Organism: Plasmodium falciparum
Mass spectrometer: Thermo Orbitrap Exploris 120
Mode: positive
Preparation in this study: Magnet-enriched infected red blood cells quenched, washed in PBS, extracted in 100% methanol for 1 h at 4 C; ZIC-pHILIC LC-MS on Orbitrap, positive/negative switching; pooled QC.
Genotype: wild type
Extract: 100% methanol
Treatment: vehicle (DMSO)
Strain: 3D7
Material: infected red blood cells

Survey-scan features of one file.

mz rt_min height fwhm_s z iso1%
597.295 16.69 3.0e5 25 1 25
176.116 16.71 2.0e6 20 - -
238.115 16.71 3.0e5 20 - -
158.092 16.72 8.8e5 18 - -
462.205 16.72 8.8e5 22 1 19
157.108 16.72 4.3e5 17 - -
419.295 16.72 3.0e5 80 - -
72.081 16.74 1.7e6 6 - -
76.076 16.74 5.6e5 119 - -
389.255 16.74 4.9e5 99 - -
112.087 16.74 3.3e5 48 - -
70.065 16.75 3.6e5 16 - -
175.124 16.77 1.1e6 18 - -
127.098 16.77 6.1e5 4 - -
168.069 16.77 2.6e5 5 - -
166.089 16.78 1.8e6 25 - -
238.099 16.78 4.0e5 206 - -
91.095 16.78 3.0e5 64 - -
146.165 16.78 2.5e5 75 - -
72.081 16.83 1.5e6 44 - -
104.071 16.83 1.3e6 20 - -
88.076 16.83 1.1e6 6 - -
171.113 16.88 2.2e6 30 - -
460.338 16.88 3.1e5 83 - -
186.124 16.89 5.0e5 98 - -
241.155 16.89 4.7e5 105 - -
74.060 16.91 5.6e5 123 - -
146.081 16.91 2.9e5 187 - -
104.071 16.95 1.2e6 6 - -
194.084 16.97 4.5e5 51 - -
301.179 16.97 3.2e5 39 - -
299.712 16.98 2.3e5 47 - -
212.089 17.03 8.3e5 29 - -
100.039 17.03 2.4e5 91 - -
289.097 17.06 8.1e5 102 1 18
171.113 17.08 2.4e6 4 1 10
102.055 17.09 1.3e6 20 - -
83.060 17.09 3.4e5 131 - -
88.076 17.12 1.1e6 31 - -
122.081 17.12 8.4e5 14 - -
97.076 17.12 2.4e5 116 - -
333.169 17.17 2.6e5 26 - -
239.139 17.18 7.3e5 116 1 15
284.197 17.20 4.6e5 63 - -
255.097 17.20 2.7e5 39 - -
290.089 17.21 7.0e5 105 - -
102.055 17.23 1.6e6 8 - -
128.071 17.23 8.0e5 204 - -
87.092 17.23 3.5e5 113 - -
118.086 17.24 2.6e6 8 - -
113.107 17.24 5.8e5 50 - -
289.093 17.24 4.5e5 96 - -
166.089 17.26 1.5e6 37 - -
257.153 17.26 1.3e6 60 - -
212.084 17.26 2.9e5 11 - -
212.108 17.26 2.5e5 7 - -
118.086 17.31 2.3e6 7 - -
212.088 17.31 9.4e5 21 - -
212.089 17.37 9.5e5 30 - -
123.055 17.38 1.8e6 72 - -
89.107 17.38 4.1e5 128 - -
212.104 17.41 3.6e5 19 - -
118.086 17.45 2.2e6 23 - -
88.076 17.51 1.1e6 35 - -
213.092 17.52 3.0e5 72 - -
212.102 17.55 9.1e5 74 - -
212.089 17.58 9.1e5 24 - -
213.095 17.60 7.2e5 77 - -
102.055 17.62 1.8e6 32 - -
212.100 17.62 8.1e5 13 - -
212.106 17.62 2.5e5 17 - -
234.077 17.65 1.3e6 52 - -
250.051 17.65 6.5e5 48 - -
215.094 17.65 3.8e5 76 - -
166.050 17.66 5.4e5 60 - -
307.212 17.68 8.9e5 17 2 34
214.099 17.68 8.0e5 63 - -
211.108 17.69 3.1e5 60 - -
392.228 17.69 2.9e5 9 - -
340.248 17.71 1.8e6 6 1 18
277.180 17.71 9.6e5 9 1 19
239.128 17.71 4.7e5 7 - -
311.185 17.71 4.5e5 11 - -
268.154 17.71 4.1e5 11 - -
183.065 17.71 3.8e5 6 - -
356.243 17.71 3.3e5 8 - -
139.050 17.71 2.5e5 13 - -
226.180 17.72 2.2e6 13 - -
104.071 17.72 1.5e6 52 - -
244.191 17.72 8.9e5 13 - -
459.272 17.72 5.1e5 15 - -
295.190 17.72 4.0e5 5 - -
289.249 17.72 3.8e5 8 - -
165.055 17.72 3.1e5 5 - -
221.117 17.72 2.6e5 6 - -
404.214 17.72 2.4e5 5 - -
526.874 17.74 4.7e5 23 - -
86.060 17.74 2.9e5 123 - -
212.090 17.75 8.5e5 11 - -
74.060 17.75 5.7e5 51 - -
194.084 17.75 5.3e5 41 - -
503.299 17.75 4.2e5 21 - -
547.324 17.75 2.8e5 14 - -
415.246 17.77 4.4e5 15 - -
420.296 17.78 4.3e5 12 - -
100.076 17.78 3.8e5 106 - -
413.289 17.80 1.6e6 37 2 42
223.097 17.80 9.9e5 12 - -
308.091 17.80 6.3e5 15 - -
304.248 17.80 4.0e5 6 - -
271.227 17.80 3.9e5 10 - -
348.217 17.80 3.7e5 11 - -
372.066 17.80 3.2e5 8 - -
342.265 17.80 3.0e5 5 - -
615.424 17.80 2.4e5 17 - -
327.008 17.81 2.2e6 9 - -
329.005 17.81 2.1e6 10 - -
616.177 17.81 1.6e6 12 1 40
324.217 17.81 1.5e6 7 1 17
149.023 17.81 1.5e6 13 - -
222.149 17.81 1.3e6 11 - -
208.170 17.81 1.3e6 16 - -
290.186 17.81 1.2e6 11 - -
230.248 17.81 1.1e6 13 - -
228.150 17.81 1.1e6 10 - -
323.269 17.81 1.0e6 7 - -
238.180 17.81 1.0e6 9 - -
228.196 17.81 9.3e5 9 - -
280.264 17.81 8.5e5 5 - -
526.372 17.81 7.7e5 20 - -
177.055 17.81 7.7e5 7 - -
253.191 17.81 7.4e5 14 - -
542.396 17.81 7.2e5 8 1 38
234.185 17.81 6.4e5 12 - -
275.175 17.81 5.9e5 9 - -
199.169 17.81 5.8e5 10 - -
158.154 17.81 5.8e5 11 - -
163.075 17.81 5.2e5 5 - -
300.265 17.81 5.1e5 18 - -
288.253 17.81 4.6e5 12 - -
214.180 17.81 4.3e5 6 - -
388.212 17.81 3.8e5 9 - -
216.196 17.81 3.5e5 8 - -
350.327 17.81 3.4e5 17 - -
294.206 17.81 3.3e5 15 - -
205.086 17.81 3.3e5 7 - -
232.181 17.81 3.3e5 11 - -
254.248 17.81 3.3e5 7 - -
332.280 17.81 3.2e5 8 - -
196.133 17.81 3.2e5 8 - -
356.254 17.81 3.2e5 16 - -
448.291 17.81 2.4e5 5 - -
334.752 17.81 2.3e5 11 - -
192.138 17.83 1.8e6 15 - -
428.276 17.83 1.4e6 8 1 28
243.207 17.83 1.2e6 15 - -
197.128 17.83 9.0e5 9 - -
331.002 17.83 6.6e5 8 - -
235.180 17.83 6.3e5 14 - -
254.175 17.83 6.1e5 6 - -
272.258 17.83 6.0e5 9 - -
220.133 17.83 5.3e5 13 - -
210.168 17.83 5.0e5 15 - -
411.322 17.83 4.8e5 6 - -
298.249 17.83 4.3e5 7 - -
247.227 17.83 4.3e5 13 - -
296.258 17.83 4.2e5 13 - -
270.243 17.83 4.0e5 12 - -
353.207 17.83 4.0e5 6 - -
297.160 17.83 3.7e5 14 - -
255.232 17.83 3.4e5 8 - -
374.063 17.83 3.4e5 6 - -
173.165 17.83 3.3e5 5 - -
217.107 17.83 3.2e5 12 - -
274.180 17.83 3.2e5 7 - -
166.086 17.83 3.1e5 5 - -
299.221 17.83 2.8e5 8 - -
183.113 17.83 2.6e5 5 - -
292.191 17.84 7.8e5 11 - -
365.207 17.84 6.2e5 25 - -
250.180 17.84 5.9e5 10 - -
343.154 17.84 5.6e5 12 - -
227.165 17.84 5.5e5 11 - -
198.185 17.84 4.6e5 6 - -
310.201 17.84 4.6e5 17 - -
476.374 17.84 4.5e5 12 - -
291.243 17.84 4.1e5 17 - -
295.238 17.84 4.1e5 10 - -
297.242 17.84 3.3e5 7 - -
285.181 17.84 3.1e5 17 - -
244.227 17.84 3.1e5 10 - -
227.168 17.86 1.5e6 8 - -
286.310 17.86 9.1e5 18 - -
303.207 17.86 5.4e5 14 - -
227.200 17.86 4.8e5 9 - -
360.181 17.86 4.7e5 7 - -
193.134 17.86 4.5e5 34 - -
537.166 17.86 4.3e5 14 - -
526.432 17.86 4.3e5 12 - -
298.274 17.86 3.5e5 13 - -
325.249 17.86 2.9e5 6 - -
178.035 17.86 2.9e5 117 - -
383.218 17.88 1.6e6 21 1 24
394.315 17.88 1.3e6 18 - -
340.270 17.88 6.6e5 7 - -
223.180 17.88 6.2e5 17 - -
230.175 17.88 5.2e5 14 - -
343.307 17.88 4.7e5 11 - -
180.102 17.88 4.1e5 6 - -
242.211 17.88 3.3e5 5 - -
251.176 17.88 3.2e5 5 - -
231.170 17.88 3.0e5 9 - -
311.233 17.88 3.0e5 10 - -
245.201 17.88 3.0e5 7 - -
113.336 17.88 2.7e5 10 - -
400.245 17.89 1.5e6 28 1 24
352.306 17.89 1.3e6 22 - -
114.091 17.89 1.0e6 15 - -
475.873 17.89 9.3e5 7 - -
348.257 17.89 8.5e5 9 2 44
194.154 17.89 8.0e5 14 - -
412.797 17.89 7.3e5 28 - -
145.097 17.89 7.0e5 16 - -
243.170 17.89 6.7e5 35 - -
403.233 17.89 6.1e5 13 - -
247.180 17.89 5.3e5 13 - -
371.327 17.89 4.5e5 10 - -
95.060 17.89 4.0e5 69 - -
187.144 17.89 3.9e5 10 - -
250.119 17.89 3.1e5 10 - -
438.369 17.89 3.0e5 16 - -
787.604 17.91 8.9e5 9 - -
454.367 17.91 8.3e5 9 - -
624.236 17.91 7.9e5 28 - -
291.253 17.91 6.6e5 21 - -
703.575 17.91 5.2e5 14 - -
538.163 17.91 4.0e5 10 - -
241.191 17.91 3.6e5 11 - -
344.074 17.91 3.0e5 5 - -
275.258 17.91 3.0e5 10 - -
308.280 17.92 1.4e6 15 - -
198.149 17.92 9.7e5 18 - -
340.273 17.92 9.5e5 22 - -
216.232 17.92 8.7e5 20 - -
285.254 17.92 5.7e5 13 - -
224.164 17.92 5.3e5 11 - -
212.165 17.92 5.0e5 12 - -
207.124 17.92 4.5e5 17 - -
276.728 17.92 4.0e5 9 - -
227.161 17.92 4.0e5 5 - -
210.185 17.92 3.9e5 10 - -
742.538 17.92 3.8e5 12 - -
336.311 17.92 3.6e5 10 - -
334.260 17.92 2.9e5 7 - -
227.183 17.94 1.9e6 36 - -
758.222 17.94 9.5e5 8 - -
440.358 17.94 8.3e5 23 - -
229.191 17.94 6.4e5 21 - -
678.516 17.94 6.2e5 9 - -
100.112 17.94 5.9e5 100 - -
214.126 17.94 4.9e5 8 - -
735.573 17.94 4.8e5 6 - -
172.133 17.94 4.7e5 16 - -
784.585 17.94 4.3e5 9 - -
326.280 17.94 3.9e5 5 - -
760.221 17.94 3.9e5 5 - -
160.133 17.94 3.6e5 11 - -
516.355 17.94 3.1e5 7 - -
353.309 17.94 3.0e5 8 - -
313.249 17.94 2.5e5 10 - -
619.479 17.95 1.8e6 24 - -
396.332 17.95 1.2e6 18 - -
187.126 17.95 7.7e5 18 - -
679.441 17.95 6.0e5 7 - -
335.279 17.95 4.9e5 17 - -
636.495 17.97 6.2e5 5 - -
391.296 17.97 4.6e5 17 - -
279.093 17.97 2.9e5 10 - -
215.175 17.98 2.4e6 32 - -
628.399 17.98 6.0e5 8 - -
399.251 17.98 5.9e5 11 - -
113.071 17.98 5.1e5 24 - -
671.724 18.00 1.2e6 11 - -
340.246 18.00 1.0e6 19 - -
331.254 18.00 6.4e5 16 - -
316.260 18.00 4.0e5 17 - -
543.431 18.00 3.9e5 5 - -
453.417 18.00 3.3e5 4 - -
249.168 18.00 3.3e5 6 - -
446.323 18.01 1.8e6 28 - -
715.117 18.01 1.4e6 8 - -
627.797 18.01 1.1e6 10 - -
632.490 18.01 1.1e6 8 - -
436.336 18.01 8.7e5 4 - -
632.304 18.01 6.9e5 10 - -
597.433 18.01 6.8e5 21 - -
842.345 18.01 5.0e5 16 - -
397.335 18.01 3.8e5 9 - -
627.598 18.01 3.8e5 6 - -
229.182 18.03 1.8e6 37 - -
423.183 18.03 1.4e6 24 - -
648.410 18.03 1.3e6 5 - -
566.930 18.03 8.1e5 14 2 61
616.298 18.03 7.4e5 7 - -
661.196 18.03 6.5e5 8 - -
463.351 18.03 5.8e5 22 - -
441.362 18.03 3.7e5 4 - -
77.944 18.03 3.4e5 5 - -
80.508 18.03 3.3e5 13 - -
697.522 18.04 1.6e6 26 - -
228.173 18.04 1.6e6 35 1 23
654.114 18.04 1.3e6 17 - -
670.868 18.04 1.1e6 5 - -
645.507 18.04 9.7e5 8 - -
249.206 18.04 7.7e5 26 - -
640.905 18.04 6.6e5 21 - -
746.844 18.04 5.8e5 6 - -
212.092 18.04 4.6e5 8 - -
644.316 18.06 1.3e6 14 - -
790.560 18.06 1.2e6 28 - -
667.623 18.06 1.1e6 12 - -
624.396 18.06 8.7e5 11 - -
645.608 18.06 7.3e5 12 - -
100.112 18.06 7.0e5 8 - -
222.112 18.06 6.3e5 98 - -
636.585 18.06 5.8e5 8 - -
768.554 18.06 5.6e5 31 - -
498.321 18.06 4.5e5 10 - -
625.237 18.06 4.3e5 19 - -
180.102 18.06 3.5e5 5 - -
454.368 18.07 1.9e6 9 - -
652.413 18.07 1.3e6 5 - -
203.081 18.07 1.2e6 27 - -
628.306 18.07 1.0e6 11 - -
680.331 18.07 9.2e5 17 - -
662.718 18.07 7.9e5 10 - -
238.144 18.07 7.2e5 25 - -
113.336 18.07 6.9e5 16 - -
661.085 18.07 6.1e5 8 - -
623.395 18.07 5.5e5 11 - -
627.496 18.07 5.1e5 12 - -
679.561 18.09 1.8e6 11 - -
469.338 18.09 1.4e6 29 - -
453.388 18.09 1.4e6 22 - -
632.401 18.09 1.3e6 9 - -
619.091 18.09 7.9e5 6 - -
614.591 18.09 7.6e5 7 - -
698.526 18.09 7.4e5 24 - -
652.321 18.09 7.1e5 14 - -
650.013 18.09 7.1e5 8 - -
695.549 18.09 6.8e5 18 - -
693.736 18.09 6.3e5 8 - -
335.102 18.09 4.5e5 17 - -
244.191 18.09 4.5e5 7 - -
435.318 18.09 3.7e5 6 - -
100.076 18.09 3.2e5 7 - -
658.717 18.11 1.9e6 8 - -
632.000 18.11 1.8e6 14 - -
371.265 18.11 1.5e6 26 - -
248.164 18.11 1.3e6 23 - -
661.307 18.11 8.4e5 7 - -
662.818 18.11 7.7e5 20 - -
685.541 18.11 7.2e5 6 - -
369.238 18.11 6.5e5 11 - -
652.231 18.11 6.3e5 9 - -
412.305 18.11 6.2e5 11 - -
628.437 18.12 2.3e6 21 - -
676.227 18.12 2.1e6 6 - -
662.919 18.12 1.4e6 23 - -
649.811 18.12 1.2e6 13 - -
641.005 18.12 1.1e6 4 - -
410.327 18.12 1.0e6 14 - -
791.563 18.12 7.9e5 25 - -
695.507 18.12 7.2e5 21 - -
292.227 18.12 6.5e5 11 - -
705.334 18.12 6.2e5 6 - -
977.179 18.12 5.8e5 6 - -
690.768 18.12 4.9e5 5 - -
500.408 18.12 4.2e5 4 - -
685.765 18.14 1.7e6 8 - -
906.683 18.14 1.7e6 21 - -
645.408 18.14 1.4e6 15 - -
636.402 18.14 1.3e6 9 - -
636.495 18.14 1.0e6 9 - -
769.106 18.14 9.7e5 6 - -
654.014 18.14 9.6e5 13 - -
646.520 18.14 7.9e5 10 - -
435.326 18.14 6.8e5 19 - -
137.346 18.14 4.9e5 19 - -
441.345 18.15 1.8e6 16 - -
683.525 18.15 1.6e6 21 - -
77.394 18.15 1.6e6 21 - -
704.999 18.15 1.3e6 7 - -
654.215 18.15 1.2e6 7 - -
698.240 18.15 1.2e6 10 - -
627.697 18.15 1.1e6 11 - -
680.465 18.15 1.0e6 18 - -
684.932 18.15 9.6e5 16 - -
698.040 18.15 9.2e5 12 - -
436.335 18.15 8.9e5 9 - -
